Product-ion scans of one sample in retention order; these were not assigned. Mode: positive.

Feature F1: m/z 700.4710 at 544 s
质荷比  相对强度
102.0672  5
145.1240  5
173.0583  7
216.1037  5
228.1363  13
230.2141  5
234.2345  5
256.1318  8
274.1437  6
289.2372  5
297.0790  5
301.9141  5
309.2774  28
310.2783  6
314.2036  5
320.1473  6
378.2131  5
395.2223  7
416.2039  8
508.3529  5
528.3294  6
529.3351  5
588.3506  7
617.4579  5
634.7919  5
697.5436  5
698.5497  5
700.4764  100

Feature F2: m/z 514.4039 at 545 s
质荷比  相对强度
109.0635  39
113.1255  6
153.0529  14
154.0568  7
157.0062  5
173.0863  5
175.0142  60
177.0911  21
181.0473  71
192.1032  5
193.0233  6
199.0589  95
200.0615  17
203.1799  7
255.1206  100
256.1192  8
263.1915  5
311.1821  27
312.1827  9
315.1699  18
329.1857  18
367.2469  8
368.2501  7
377.1889  9
469.3449  19
470.3484  10
477.3030  9
483.2923  6

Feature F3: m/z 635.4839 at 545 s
质荷比  相对强度
115.1122  7
117.0895  9
173.1521  18
231.1924  4
269.7199  5
270.7069  3
272.1973  3
280.1864  3
283.2611  4
289.2371  3
290.2219  3
327.7541  4
337.1024  3
356.7779  5
395.3744  3
509.2992  5
620.8484  3
626.9719  27
627.4745  20
627.9807  10
629.3198  3
629.4458  4
629.9521  4
633.4329  10
635.4825  100

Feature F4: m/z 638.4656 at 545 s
质荷比  相对强度
115.1105  9
117.0881  7
141.1143  16
173.1510  24
174.1581  5
175.1329  5
185.1353  5
231.1939  4
233.1749  5
235.0583  4
253.0695  4
269.7171  5
289.2386  7
371.2485  5
626.9764  15
627.4771  18
627.9713  8
629.4526  12
629.9550  10
630.4609  5
634.9451  4
634.9866  4
635.4561  59
635.4824  71
635.9910  75
636.4498  42
636.4910  32
638.4666  100

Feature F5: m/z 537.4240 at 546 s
质荷比  相对强度
98.9852  16
111.0418  5
130.1640  5
131.1070  5
145.1201  18
169.1929  5
174.9997  6
187.0303  9
200.0707  6
205.1105  5
226.0491  5
243.0982  71
244.0995  9
253.1570  8
283.1858  6
316.1980  6
365.1203  6
383.2538  50
384.2607  21
385.2605  5
397.2700  46
398.2742  17
453.3678  6
481.3712  5
487.8136  5
493.3343  11
535.3964  5
537.4263  100

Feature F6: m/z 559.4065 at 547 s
质荷比  相对强度
105.0330  7
112.0845  7
125.0593  5
127.0773  6
141.1122  9
142.1090  5
151.1074  4
171.0365  5
177.0905  16
178.0955  13
183.1201  5
183.2116  6
185.1120  14
186.1186  4
227.2014  5
265.0823  18
273.1675  10
285.2799  5
339.3266  30
357.3262  5
405.2314  7
419.2519  7
491.3165  11
510.3396  5
522.4227  7
539.4260  8
544.5043  5
559.4089  100

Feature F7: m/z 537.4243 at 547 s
质荷比  相对强度
95.0845  4
98.9826  8
105.0330  5
119.0843  6
124.9967  7
137.0974  4
145.1196  30
163.1132  4
177.0928  5
209.1278  5
221.1507  12
237.1678  5
239.1631  14
243.0973  61
266.9583  4
268.1388  5
281.0926  4
327.3255  5
355.2061  4
379.2976  5
383.2545  64
384.2568  17
397.2684  39
398.2726  10
492.3430  4
493.3269  10
534.4568  4
537.4299  100

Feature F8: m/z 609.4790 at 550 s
质荷比  相对强度
105.0682  19
112.0860  33
135.0806  13
141.1120  100
142.1161  18
147.1235  18
175.0159  16
175.1106  17
178.1023  14
204.1386  18
215.1477  11
230.1175  15
248.1284  23
255.1950  11
275.1673  14
276.1230  59
294.1326  47
295.1367  11
341.2628  27
350.1947  93
351.1974  38
406.2553  19
407.2560  19
462.3103  18
577.4367  18
592.4607  15
595.4675  12
607.4334  24

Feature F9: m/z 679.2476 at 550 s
质荷比  相对强度
139.1113  4
177.0896  5
195.2130  4
207.1313  4
210.1150  4
214.1492  4
283.2602  18
284.2641  5
337.1035  46
337.1665  4
338.1084  19
343.9909  4
353.1985  4
356.7813  4
365.1337  100
366.1378  32
367.1399  8
383.1365  4
440.1935  6
539.4221  4
660.5853  5
663.4432  4
664.4457  5
675.4716  5
676.6026  9
677.4121  4
677.5115  5
677.6055  5

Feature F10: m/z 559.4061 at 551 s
质荷比  相对强度
97.0996  4
113.1108  5
122.0955  4
155.0975  4
185.1126  12
186.1240  5
205.0649  5
209.1133  4
224.0656  5
227.1953  4
255.2173  5
265.0801  16
266.0883  10
279.2289  4
298.2702  9
301.2615  5
324.2779  5
361.3020  5
405.2370  4
407.2950  5
449.3658  6
473.3049  5
495.3644  6
499.2705  6
521.4144  12
542.4578  5
544.5037  7
559.4087  100

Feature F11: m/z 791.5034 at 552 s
质荷比  相对强度
121.1024  2
133.0858  3
211.1480  2
227.1684  3
243.0948  2
243.1758  2
273.0213  2
274.2645  2
277.1516  2
293.2033  2
311.2888  2
335.2782  2
337.1021  5
365.1349  99
366.1376  24
367.1455  3
393.3569  2
449.2117  2
449.3593  100
450.3593  38
451.3663  3
506.1040  2
519.2757  2
598.4305  3
635.4282  3
787.5593  3
788.5429  5
789.5435  5

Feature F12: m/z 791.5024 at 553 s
质荷比  相对强度
97.0996  9
100.0824  10
115.1093  9
117.0882  9
199.1494  9
206.1654  10
233.1754  9
261.2042  9
277.1068  9
289.1865  9
299.1431  12
309.2785  18
310.2802  14
337.1102  22
345.2275  9
365.1346  100
366.1364  37
449.3593  99
450.3569  31
522.3657  11
591.3923  9
597.4777  11
679.9904  10
710.4349  10
787.5329  11
788.5354  10
788.5743  13
789.5662  12

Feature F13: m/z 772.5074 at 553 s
质荷比  相对强度
98.9825  5
105.0326  32
111.0433  9
123.0438  4
175.0137  7
177.0898  47
178.0908  7
231.1925  4
313.2423  4
327.1158  4
337.1009  10
338.1059  5
365.1348  3
377.1942  100
378.1983  27
379.2084  3
399.1776  5
417.1872  8
421.2501  4
423.3556  4
497.1618  6
615.3359  4
755.4837  55
755.5856  4
756.4899  28
757.4963  6
769.5651  4
769.6133  8

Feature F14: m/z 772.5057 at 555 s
质荷比  相对强度
105.0316  9
111.0428  6
123.0434  7
177.0893  38
178.0963  6
193.0284  3
269.2468  3
299.0537  3
337.1027  7
338.1070  3
365.1330  3
377.1948  100
378.1981  27
379.1998  6
399.1757  5
417.1874  7
421.2313  3
451.3699  3
562.3971  3
615.3305  4
633.4503  5
637.3065  3
755.4838  55
756.4860  31
757.4962  12
769.6171  5
770.5667  4
770.6224  5

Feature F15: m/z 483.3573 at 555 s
质荷比  相对强度
112.0855  5
113.1340  4
141.1117  11
142.1147  4
156.9999  4
164.1086  4
165.1085  4
175.0149  100
175.9518  4
176.0195  8
177.0135  4
181.1239  5
193.0220  8
195.1408  8
207.1371  4
213.1432  4
214.9554  4
230.2020  4
234.1797  5
283.1763  5
315.1737  10
320.8604  4
329.1821  8
424.7312  5
465.3884  5
468.4601  4
481.2142  4
481.3901  5

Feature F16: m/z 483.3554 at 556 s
质荷比  相对强度
112.0834  4
129.0120  4
141.1103  8
157.0024  3
163.0787  4
175.0141  100
175.9834  4
176.0175  12
177.1100  3
193.0229  3
243.2285  4
254.2653  4
269.8734  5
283.1743  3
313.3196  3
315.1694  22
329.1869  4
337.0863  3
343.2070  4
357.2771  5
442.8839  4
443.3150  3
445.3475  4
464.3723  4
465.3739  6
466.3409  3
481.3885  4

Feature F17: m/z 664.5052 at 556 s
质荷比  相对强度
108.0826  5
113.1086  5
115.1099  18
117.0867  6
173.1530  15
174.1577  5
231.1977  9
289.2270  5
298.7449  5
311.2936  7
337.1056  5
361.2113  4
365.1358  13
366.1349  5
563.3632  5
587.4393  5
615.0118  4
655.9958  13
656.4992  17
656.9982  5
657.4980  5
658.4806  7
661.4883  5
661.5175  7
661.6077  7
662.4763  7
662.5264  5
664.5103  100

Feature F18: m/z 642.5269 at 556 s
质荷比  相对强度
91.0549  12
105.0697  18
115.1135  15
157.1187  16
239.2328  23
241.1381  28
259.1488  12
277.2187  26
277.9712  11
293.2067  22
295.2214  32
307.2575  13
309.2762  11
313.2729  100
314.2733  22
333.9471  10
351.2527  52
352.2519  15
357.2660  10
369.2603  33
463.3562  11
477.3880  11
497.3817  13
525.8794  10
589.4771  19
607.4928  33
608.4941  21
642.5215  15

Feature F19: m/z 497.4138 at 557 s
质荷比  相对强度
175.0140  41
179.1466  4
187.0147  5
216.0439  5
221.1379  4
237.1401  5
243.9328  5
252.2341  4
315.1666  9
329.1865  5
341.1906  5
343.1984  3
449.3829  4
451.3612  4
455.3295  3
477.4352  5
479.3990  4
480.3902  7
483.3526  7
495.3974  19
495.8336  5
497.4160  100

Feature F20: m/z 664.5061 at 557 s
质荷比  相对强度
115.1104  6
117.0872  4
173.1519  10
174.1539  2
175.1329  3
227.1983  2
231.1938  4
232.1889  2
233.1742  3
270.2213  2
298.7381  3
337.0955  2
365.1335  5
655.9939  13
656.4957  13
656.9920  6
657.3902  2
657.4811  2
658.4748  3
658.9729  4
661.4633  3
661.4979  4
661.8420  3
662.4862  4
662.5286  2
663.0001  2
664.5082  100

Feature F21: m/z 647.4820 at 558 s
质荷比  相对强度
91.0492  9
98.9815  9
105.0370  9
111.0837  11
115.0743  16
141.1139  14
151.0927  9
183.0769  9
183.1119  9
195.1129  9
235.1633  12
243.1757  18
271.2632  9
272.7026  10
309.2813  9
335.8681  10
337.1024  50
337.9116  10
343.2354  10
365.1246  13
408.2946  9
448.9082  10
611.4619  10
631.5215  9
644.9520  10
645.0161  12
645.4777  10
647.4846  100

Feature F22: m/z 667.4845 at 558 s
质荷比  相对强度
115.0766  3
115.1107  9
117.0892  6
173.1525  11
174.1595  3
175.1316  3
214.1529  2
227.1959  3
233.1739  5
243.1709  2
269.7202  3
327.7584  3
328.2635  2
330.7428  2
371.2363  2
655.9974  11
656.4980  9
656.9987  4
657.4975  3
658.4712  4
658.9701  3
659.4654  3
663.5551  2
664.5091  92
665.0095  85
665.5123  39
665.8053  2
667.4875  100

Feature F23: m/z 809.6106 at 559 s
质荷比  相对强度
115.1107  11
116.1160  9
117.0916  18
173.1507  24
175.1338  14
177.1146  6
201.1115  6
232.1939  7
233.1730  7
283.2612  67
284.2648  19
285.2669  6
338.1088  7
341.2673  11
362.1714  8
365.1328  17
366.1370  6
445.3010  8
499.3352  6
541.3729  6
737.5026  11
806.6920  7
807.5075  7
807.5510  7
807.6160  6
807.6758  7
809.6138  100

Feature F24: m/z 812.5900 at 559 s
质荷比  相对强度
115.1110  22
117.0895  16
129.0530  15
173.1518  27
174.1559  7
185.1297  10
231.1959  14
255.1916  8
283.2623  45
284.2616  9
323.2076  7
327.2563  9
337.1026  10
341.2654  7
365.1373  16
469.3421  9
499.3380  17
500.3420  9
541.3729  7
801.0882  9
808.6146  9
808.6931  17
809.6161  100
809.6907  18
810.0010  10
810.1136  98
810.6150  67
812.5930  93

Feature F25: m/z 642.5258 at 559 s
质荷比  相对强度
109.1012  11
117.0892  14
131.0818  14
165.1277  16
259.2012  22
269.1682  13
277.2167  33
278.2176  14
295.2261  35
300.3027  11
313.2733  100
314.2772  23
351.2557  23
352.2568  11
383.2001  13
451.3753  16
497.3781  16
505.3822  25
510.4064  11
589.4836  29
607.4849  44
608.4982  23
625.4985  16
627.4858  16
628.4835  12
639.4539  11
639.5552  13
639.9410  16

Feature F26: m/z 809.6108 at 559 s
质荷比  相对强度
108.0846  5
115.1119  17
117.0890  10
159.1344  5
173.1529  31
174.1550  6
175.1292  6
231.1903  10
233.1728  6
269.7165  5
283.2610  60
284.2661  12
310.2792  6
323.1054  5
335.1578  6
347.2824  6
349.2505  5
365.1356  19
369.2650  10
487.3363  5
499.3407  6
541.3776  6
544.2880  5
801.6227  6
807.5306  6
807.6152  6
809.6148  100

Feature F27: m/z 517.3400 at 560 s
质荷比  相对强度
105.0345  10
106.0398  6
123.0463  7
153.0196  5
165.1268  6
175.0102  6
177.0893  36
177.1165  8
178.0925  11
192.1306  6
214.1572  6
251.0458  33
269.0606  5
283.0991  6
313.0942  6
323.2977  6
363.1635  7
365.2275  5
369.1601  9
377.1855  100
377.2748  6
378.1893  14
382.3428  6
419.2173  6
477.3095  10
478.3202  7
499.2490  5
515.3632  7

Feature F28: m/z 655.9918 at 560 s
质荷比  相对强度
117.0902  15
141.1107  23
173.1532  43
175.1308  17
231.1924  13
233.1733  14
241.1996  14
284.2677  15
298.1658  14
298.7381  13
301.2124  16
307.2554  26
309.2805  35
310.2814  11
337.0992  13
338.1025  11
361.2468  12
379.2463  15
380.2565  12
401.2271  23
411.3590  14
412.3727  12
652.4280  13
653.4763  26
653.5120  19
654.0079  12
654.4443  12
655.9933  100

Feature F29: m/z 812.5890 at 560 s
质荷比  相对强度
111.0417  7
115.1117  13
117.0902  9
129.0571  8
173.1540  19
231.1937  12
232.1976  7
233.1749  11
283.2581  29
284.2663  12
323.1081  8
341.2688  10
365.1307  12
371.2408  6
436.2311  6
487.3246  6
499.3349  6
541.3713  6
646.5304  6
737.5125  6
808.6872  10
809.4800  7
809.6149  93
809.6857  20
810.1147  100
810.6210  46
810.7017  10
812.5913  97

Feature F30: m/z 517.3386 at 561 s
质荷比  相对强度
88.0747  5
105.0333  5
113.0938  5
123.0398  6
141.0667  6
153.0672  7
154.0692  6
175.0138  4
177.0900  47
178.0912  14
179.0588  4
206.8768  4
219.1615  5
220.0925  5
237.2136  4
251.0450  28
323.2859  5
362.1453  4
373.9613  4
376.9546  5
377.1861  100
378.1328  4
378.1851  10
477.3075  6
478.3065  8
493.3311  4
497.8589  4
517.3445  8

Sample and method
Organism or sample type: Homo sapiens
Mass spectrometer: maXis
Study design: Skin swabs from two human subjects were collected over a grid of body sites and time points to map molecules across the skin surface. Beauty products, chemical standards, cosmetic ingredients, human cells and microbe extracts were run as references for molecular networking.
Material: skin swab
Project: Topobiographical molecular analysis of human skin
